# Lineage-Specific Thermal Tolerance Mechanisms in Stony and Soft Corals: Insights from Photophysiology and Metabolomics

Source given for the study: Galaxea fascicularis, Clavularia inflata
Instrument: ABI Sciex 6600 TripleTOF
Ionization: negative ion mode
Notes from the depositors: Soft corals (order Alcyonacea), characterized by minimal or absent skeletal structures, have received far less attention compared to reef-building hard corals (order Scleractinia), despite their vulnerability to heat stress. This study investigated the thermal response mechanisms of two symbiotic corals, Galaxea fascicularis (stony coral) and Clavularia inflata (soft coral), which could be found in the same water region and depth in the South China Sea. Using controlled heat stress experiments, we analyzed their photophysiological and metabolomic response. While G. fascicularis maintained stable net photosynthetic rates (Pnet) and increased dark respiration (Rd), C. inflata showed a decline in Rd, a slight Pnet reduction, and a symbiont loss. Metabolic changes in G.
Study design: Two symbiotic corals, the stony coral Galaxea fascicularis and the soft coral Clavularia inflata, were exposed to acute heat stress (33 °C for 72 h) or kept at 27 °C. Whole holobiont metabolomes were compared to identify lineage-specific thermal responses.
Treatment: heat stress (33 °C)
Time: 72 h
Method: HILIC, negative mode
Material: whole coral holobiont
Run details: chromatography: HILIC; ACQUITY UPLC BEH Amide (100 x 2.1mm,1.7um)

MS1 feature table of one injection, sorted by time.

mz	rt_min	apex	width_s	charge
549.276	6.01	9.6e3	4	-
958.943	6.01	9.5e3	6	-
742.448	6.01	8.6e3	6	-
718.027	6.01	8.2e3	4	-
484.037	6.01	8.1e3	7	-
1132.459	6.01	8.1e3	3	-
676.989	6.01	8.0e3	7	-
828.426	6.01	7.6e3	9	-
619.014	6.01	7.4e3	5	-
631.013	6.01	7.3e3	3	-
373.009	6.01	7.0e3	7	-
467.536	6.01	6.9e3	6	-
918.958	6.01	5.1e3	5	-
1020.944	6.02	4.5e4	5	-
751.475	6.02	4.5e4	4	-
792.478	6.02	4.4e4	4	-
1073.925	6.02	4.0e4	6	1
669.474	6.02	3.8e4	6	-
763.456	6.02	3.6e4	7	2
886.462	6.02	3.6e4	4	2
833.479	6.02	3.5e4	4	-
845.459	6.02	3.4e4	5	-
874.482	6.02	3.1e4	3	-
1061.941	6.02	2.9e4	5	1
939.444	6.02	2.7e4	4	-
628.471	6.02	2.5e4	6	-
996.980	6.02	2.5e4	4	-
1184.947	6.02	2.3e4	4	-
739.500	6.02	2.3e4	5	-
1026.002	6.02	2.2e4	3	-
1078.987	6.02	2.2e4	4	-
915.481	6.02	2.2e4	4	-
780.497	6.02	2.0e4	4	-
1115.425	6.02	1.9e4	4	2
1119.992	6.02	1.8e4	4	-
140.575	6.02	1.8e4	9	-
956.485	6.02	1.7e4	4	-
1062.447	6.02	1.6e4	4	-
1009.463	6.02	1.6e4	4	-
903.502	6.02	1.6e4	4	-
951.427	6.02	1.5e4	6	-
1144.446	6.02	1.5e4	4	-
891.015	6.02	1.3e4	4	-
1091.468	6.02	1.3e4	4	-
850.015	6.02	1.2e4	3	-
1011.937	6.02	1.2e4	6	-
811.968	6.02	1.1e4	3	-
973.019	6.02	1.1e4	2	2
537.013	6.02	9.3e3	6	-
1026.506	6.02	9.0e3	2	-
1079.495	6.02	8.7e3	4	-
1096.020	6.02	6.9e3	3	-
291.006	6.02	6.3e3	8	-
1150.868	6.02	5.7e3	7	-
650.978	6.02	3.4e3	11	-
127.000	6.02	3.1e3	9	-
909.921	6.03	3.9e4	8	-
1138.886	6.03	2.4e4	9	1
898.442	6.03	2.2e4	6	-
1072.916	6.03	2.2e4	9	-
681.453	6.03	2.1e4	7	-
992.433	6.03	1.6e4	3	-
1154.920	6.03	1.6e4	7	-
304.057	6.03	1.4e4	7	-
689.473	6.03	1.3e4	6	-
385.797	6.03	1.2e4	6	-
864.948	6.03	9.7e3	6	-
1197.423	6.03	7.6e3	4	-
999.937	6.03	7.1e3	6	-
944.514	6.03	6.0e3	4	-
654.905	6.03	5.9e3	5	-
1004.897	6.03	5.1e3	3	-
719.078	6.03	4.4e3	3	-
463.009	6.03	3.7e3	12	-
794.930	6.04	1.9e4	8	-
775.438	6.04	1.6e4	8	2
764.962	6.04	1.4e4	9	-
447.031	6.04	1.2e4	10	-
555.073	6.04	1.2e4	2	-
1034.917	6.04	9.1e3	9	-
473.072	6.04	6.6e3	4	-
410.000	6.04	3.9e3	11	-
556.939	6.06	4.6e4	3	-
622.912	6.06	4.4e4	3	-
227.064	6.06	3.1e4	4	-
728.877	6.06	2.2e4	3	-
662.905	6.06	2.1e4	4	-
810.880	6.06	1.8e4	3	-
646.871	6.06	1.7e4	3	-
413.050	6.06	1.2e4	4	-
331.048	6.06	9.8e3	5	-
850.873	6.06	9.8e3	2	-
768.869	6.06	9.7e3	2	-
686.864	6.06	9.5e3	2	-
249.045	6.06	8.4e3	2	-
752.836	6.06	7.5e3	2	-
916.845	6.06	7.0e3	2	-
495.052	6.06	6.4e3	4	-
309.066	6.06	5.2e3	4	-
535.048	6.06	2.6e3	2	-
392.935	6.07	3.9e4	3	-
474.937	6.07	3.7e4	3	1
540.908	6.07	2.9e4	3	-
564.869	6.07	2.0e4	2	-
164.977	6.07	1.7e4	5	-
498.898	6.07	1.7e4	3	-
604.862	6.07	1.0e4	3	-
670.832	6.07	9.3e3	2	-
628.821	6.07	8.0e3	2	-
470.993	6.07	5.2e3	4	-
792.829	6.07	4.8e3	2	-
154.946	6.07	4.8e3	2	-
519.013	6.07	4.6e3	2	-
453.040	6.07	4.2e3	2	-
1094.688	6.07	4.1e3	2	-
734.783	6.07	3.2e3	4	-
776.802	6.07	2.5e3	3	-
310.933	6.08	4.0e4	3	-
376.904	6.08	3.3e4	3	1
458.905	6.08	2.8e4	2	-
416.896	6.08	1.8e4	3	1
612.792	6.08	1.4e4	3	-
588.830	6.08	1.3e4	2	-
506.828	6.08	1.2e4	2	-
824.720	6.08	1.1e4	2	-
522.859	6.08	1.1e4	3	-
546.821	6.08	8.9e3	3	-
718.757	6.08	5.7e3	2	-
371.039	6.08	5.1e3	4	-
694.794	6.08	4.7e3	3	-
652.784	6.08	4.7e3	3	-
882.760	6.08	4.7e3	3	-
840.752	6.08	4.6e3	2	-
294.902	6.09	3.5e4	4	-
228.931	6.09	3.4e4	4	-
400.865	6.09	2.7e4	4	-
334.894	6.09	2.1e4	3	-
440.858	6.09	1.4e4	4	-
289.038	6.09	6.3e3	5	-
437.010	6.09	4.3e3	4	-
930.685	6.09	4.0e3	2	-
460.971	6.09	3.7e3	4	-
347.886	6.09	2.8e3	2	-
354.920	6.09	2.8e3	3	-
477.004	6.09	2.8e3	4	-
167.043	6.10	2.9e4	8	1
273.006	6.10	9.7e3	5	-
122.967	6.10	8.5e3	6	-
355.008	6.10	5.7e3	4	-
312.999	6.10	5.4e3	5	-
378.969	6.10	4.8e3	4	-
272.920	6.10	4.0e3	4	-
378.881	6.10	3.8e3	4	-
395.000	6.10	3.6e3	4	-
418.961	6.10	3.3e3	4	-
162.959	6.10	2.5e3	4	-
207.035	6.11	7.5e3	6	-
100.985	6.11	2.6e3	8	-
719.221	6.16	2.3e4	4	1
779.242	6.16	7.0e3	4	1
865.289	6.17	1.6e4	5	1
782.217	6.17	9.4e3	4	1
117.018	6.17	9.4e3	4	-
388.072	6.17	3.4e3	4	-
127.050	6.18	1.7e4	14	1
230.038	6.18	1.2e4	10	1
203.103	6.18	5.6e3	8	1
174.992	6.18	5.4e3	45	-
294.074	6.18	4.6e3	4	-
590.292	6.18	3.7e3	3	1
109.040	6.18	2.8e3	13	-
557.327	6.18	2.6e3	3	-
244.165	6.19	6.5e3	6	1
275.123	6.19	5.2e3	3	-
104.035	6.19	3.3e3	13	-
202.071	6.21	6.9e3	6	1
221.065	6.21	2.9e3	5	-
310.149	6.22	2.1e4	4	1
236.113	6.22	1.9e4	4	1
165.039	6.22	1.0e4	4	-
312.127	6.22	8.0e3	4	-
272.085	6.22	5.1e3	8	-
401.113	6.22	3.7e3	11	-
191.055	6.22	2.5e3	5	-
313.111	6.23	2.6e4	6	1
299.096	6.23	9.6e3	6	1
446.148	6.23	8.7e3	7	1
258.144	6.23	8.1e3	4	-
115.039	6.23	2.9e3	4	-
173.055	6.24	8.1e3	4	-
250.132	6.24	6.6e3	4	-
713.390	6.24	3.4e3	4	1
403.155	6.24	3.3e3	3	-
364.046	6.25	3.0e3	4	-
242.078	6.28	6.7e3	4	-
316.116	6.28	6.6e3	4	1
171.005	6.28	5.7e3	4	-
575.246	6.28	2.9e3	4	-
473.159	6.30	2.2e4	8	1
362.128	6.30	3.0e3	5	-
404.102	6.31	3.8e4	6	1
341.107	6.31	1.6e4	11	1
377.084	6.31	3.1e3	6	-
289.052	6.33	2.9e4	3	1
349.072	6.33	2.3e4	3	-
371.047	6.33	1.3e4	3	1
352.047	6.33	1.2e4	3	-
435.120	6.33	6.7e3	4	-
293.068	6.33	4.0e3	3	-
350.071	6.33	3.7e3	2	-
365.040	6.33	3.4e3	3	-
237.060	6.33	2.9e3	3	-
311.032	6.33	2.8e3	4	-
431.073	6.33	2.6e3	4	-
535.148	6.34	4.4e4	2	1
557.129	6.34	3.8e4	2	-
436.103	6.34	1.7e4	3	-
970.468	6.34	9.9e3	3	1
266.228	6.34	6.7e3	3	-
366.996	6.34	6.6e3	4	-
488.162	6.35	3.4e4	4	-
128.035	6.35	2.3e4	6	-
102.055	6.35	1.2e4	5	-
458.086	6.35	4.7e3	3	-
595.242	6.35	2.6e3	4	-
556.161	6.36	1.1e4	3	-
168.027	6.36	9.7e3	6	1
315.078	6.36	3.7e3	5	-
214.048	6.37	1.5e4	4	-
241.011	6.37	1.3e4	3	-
529.156	6.37	3.4e3	4	-
228.036	6.37	2.5e3	6	1
161.045	6.38	1.5e4	8	1
261.055	6.38	5.8e3	4	-
367.104	6.38	4.9e3	3	-
337.056	6.38	2.4e3	4	-
131.046	6.39	9.9e3	5	-
359.118	6.39	8.9e3	3	1
325.123	6.39	5.2e3	4	-
104.035	6.39	3.4e3	5	-
302.083	6.39	3.1e3	3	-
278.980	6.39	2.9e3	4	1
600.333	6.39	2.7e3	9	-
675.181	6.39	2.6e3	4	-
280.102	6.40	1.9e4	3	1
617.305	6.40	1.5e4	4	1
267.011	6.40	9.8e3	8	-
473.269	6.40	6.1e3	4	1
505.242	6.40	3.8e3	4	-
487.285	6.40	3.2e3	8	-
415.229	6.40	2.9e3	6	-
383.109	6.40	2.5e3	8	-
444.171	6.41	4.5e3	3	-
230.038	6.41	2.5e3	7	-
287.124	6.43	1.1e4	3	1
331.114	6.43	1.0e4	3	1
257.077	6.43	3.0e3	3	-
256.093	6.43	3.0e3	3	-
269.113	6.43	3.0e3	3	-
353.093	6.43	2.8e3	3	-
401.126	6.44	5.0e3	4	-
657.354	6.45	3.7e3	4	1
725.429	6.45	3.1e3	4	1
372.223	6.46	5.3e3	8	-
132.030	6.47	1.3e4	7	1
273.037	6.48	3.7e3	3	-
462.265	6.49	4.4e3	8	1
711.400	6.49	3.1e3	5	1
616.267	6.50	5.7e3	3	-
529.271	6.50	5.0e3	4	1
625.253	6.52	1.3e4	3	1
544.306	6.53	6.2e3	4	1
281.050	6.53	3.3e3	4	-
217.081	6.54	3.1e3	6	-
346.053	6.54	2.9e3	7	-
558.321	6.57	8.4e3	3	1
785.448	6.57	3.0e3	4	-
60.017	6.58	2.9e3	47	-
359.166	6.61	1.6e4	4	1
611.237	6.62	5.6e3	4	1
404.102	6.63	1.1e4	10	1
345.176	6.63	4.9e3	3	-
489.265	6.64	8.4e3	4	1
588.330	6.64	4.8e3	4	1
514.296	6.64	4.6e3	4	1
473.269	6.64	4.1e3	5	-
274.141	6.64	2.6e3	4	-
416.248	6.64	2.5e3	3	-
154.061	6.65	7.3e3	18	1
274.103	6.65	3.0e3	3	-
513.210	6.65	3.0e3	2	-
230.089	6.65	3.0e3	3	-
231.098	6.66	3.0e4	3	1
245.113	6.66	2.4e4	4	1
305.134	6.66	1.2e4	3	-
491.234	6.66	6.7e3	2	-
208.022	6.66	5.0e3	4	-
327.104	6.66	5.0e3	3	1
421.155	6.66	4.6e3	2	-
341.107	6.66	3.2e3	9	-
615.343	6.66	2.8e3	5	1
559.308	6.66	2.6e3	3	-
415.143	6.67	6.2e3	5	1
219.174	6.67	3.1e3	47	-
515.218	6.68	2.5e3	4	1
478.137	6.69	7.5e3	4	1
529.235	6.69	2.8e3	2	-
632.212	6.70	2.6e4	3	1
258.038	6.70	3.7e3	7	-
605.195	6.70	2.5e3	3	-
258.037	6.71	3.4e3	5	-
61.988	6.75	1.5e4	40	-
172.957	6.75	6.1e3	23	-
472.238	6.75	2.6e3	3	-
154.946	6.76	5.8e3	9	-
94.980	6.76	3.0e3	28	-
119.016	6.77	2.4e3	43	-
325.113	6.79	3.8e3	2	-
265.146	6.80	1.9e4	32	1
772.334	6.81	4.1e4	2	1
385.662	6.81	6.9e3	2	-
259.838	6.82	1.3e4	4	-
336.855	6.82	8.2e3	4	-
254.894	6.82	6.5e3	4	-
450.787	6.82	4.0e3	3	-
179.881	6.82	3.7e3	4	-
218.901	6.82	3.1e3	3	-
195.927	6.82	2.8e3	4	-
292.894	6.82	2.5e3	4	-
690.681	6.82	2.5e3	3	-
174.936	6.83	3.7e4	5	-
314.864	6.83	2.3e4	3	1
216.907	6.83	2.2e4	4	-
196.923	6.83	1.7e4	4	-
236.882	6.83	1.1e4	4	-
330.840	6.83	1.0e4	3	-
434.811	6.83	8.5e3	3	1
97.960	6.83	8.4e3	4	-
118.941	6.83	7.8e3	5	-
178.950	6.83	6.3e3	4	1
96.659	6.83	4.3e3	3	-
136.938	6.83	4.0e3	6	1
232.874	6.83	3.6e3	4	-
156.926	6.84	4.8e3	5	-
176.916	6.84	4.8e3	4	-
606.070	6.88	3.0e4	4	1
252.914	6.88	1.8e4	3	-
593.050	6.88	7.5e3	2	-
495.082	6.88	5.2e3	2	-
372.070	6.88	3.9e3	2	-
974.432	6.88	2.8e3	3	-
358.835	6.89	5.2e3	3	-
254.910	6.89	2.6e3	3	-
380.815	6.89	2.5e3	3	-
478.788	6.90	2.1e4	3	-
342.864	6.90	1.2e4	3	-
500.767	6.90	9.6e3	3	-
320.880	6.90	5.3e3	4	1
522.746	6.90	4.9e3	3	-
78.959	6.90	4.4e3	3	-
276.841	6.90	4.1e3	3	-
238.138	6.90	3.7e3	3	-
278.871	6.90	3.5e3	3	-
294.848	6.90	3.2e3	3	-
762.644	6.90	2.9e3	2	-
260.871	6.91	3.4e4	4	-
274.103	6.91	2.3e4	7	1
158.925	6.91	7.1e3	3	-
855.369	6.93	3.4e3	2	1
272.882	6.93	3.2e3	16	1
251.077	6.94	5.0e3	16	1
415.143	6.96	3.8e4	3	1
333.057	6.96	2.9e4	3	1
475.164	6.96	8.3e3	4	1
445.127	6.96	6.4e3	3	-
451.119	6.96	4.6e3	3	1
681.296	6.96	3.2e3	3	-
566.153	6.96	2.7e3	5	-
558.320	6.97	5.9e3	4	-
717.337	6.99	3.4e3	2	1
728.423	7.00	2.8e3	4	-
607.178	7.02	1.1e4	4	1
396.053	7.08	1.1e4	4	1
536.135	7.08	9.7e3	3	1
565.044	7.08	4.6e3	3	1
404.102	7.10	2.8e3	13	1
300.047	7.11	2.2e4	9	-
566.153	7.11	5.3e3	4	-
141.016	7.11	3.6e3	141	-
747.350	7.11	3.3e3	2	1
503.159	7.12	3.0e3	4	-
364.019	7.12	2.5e3	3	-
487.097	7.13	1.0e4	4	1
428.024	7.13	5.5e3	4	-
547.118	7.13	3.9e3	5	1
870.502	7.16	1.5e4	3	1
216.134	7.16	3.1e3	7	-
301.050	7.16	2.6e3	9	-
445.050	7.19	8.3e3	4	1
232.129	7.21	2.8e3	7	-
